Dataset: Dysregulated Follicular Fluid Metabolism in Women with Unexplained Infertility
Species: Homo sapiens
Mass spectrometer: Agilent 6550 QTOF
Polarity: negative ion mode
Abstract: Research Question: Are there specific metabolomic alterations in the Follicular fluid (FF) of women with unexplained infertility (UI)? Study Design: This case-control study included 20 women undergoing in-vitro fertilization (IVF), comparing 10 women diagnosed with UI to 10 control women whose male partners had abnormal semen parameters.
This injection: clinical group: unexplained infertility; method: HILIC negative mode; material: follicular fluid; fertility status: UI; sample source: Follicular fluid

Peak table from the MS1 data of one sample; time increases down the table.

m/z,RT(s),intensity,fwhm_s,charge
190.9949,1081,1.1e3,213,-
817.0142,1081,7.4e2,42,-
821.0075,1081,6.8e2,17,-
893.0170,1081,6.4e2,43,-
851.0050,1081,6.2e2,27,-
725.0823,1081,6.1e2,45,-
845.0134,1081,6.0e2,31,-
899.0107,1081,5.8e2,53,-
998.1073,1081,5.5e2,24,-
347.1252,1081,5.4e2,17,-
887.0206,1081,4.7e2,19,-
570.9914,1081,4.6e2,13,-
843.1292,1083,9.1e2,170,-
849.0089,1083,7.8e2,85,-
144.9659,1083,7.6e2,144,-
770.9968,1083,7.1e2,21,-
783.0092,1083,6.9e2,54,-
687.0027,1083,6.7e2,52,-
943.0110,1083,6.6e2,108,-
722.9992,1083,6.5e2,40,-
215.0048,1083,6.4e2,43,-
671.0062,1083,6.1e2,31,-
652.9993,1083,5.9e2,24,-
138.0160,1083,5.4e2,42,-
758.9977,1083,5.1e2,34,-
935.0199,1083,5.0e2,41,-
813.1339,1086,8.0e2,146,-
664.0892,1086,7.8e2,124,-
696.4533,1086,7.1e2,24,-
443.1604,1086,6.8e2,17,-
787.0055,1086,6.7e2,36,-
809.0127,1086,5.8e2,73,-
947.0168,1086,5.8e2,39,-
695.0037,1086,5.4e2,16,-
590.9969,1086,5.1e2,35,-
828.1179,1088,1.4e3,175,-
117.9255,1088,1.3e3,181,-
313.0945,1088,6.9e2,13,-
720.9952,1088,6.6e2,12,-
778.9934,1088,6.1e2,23,-
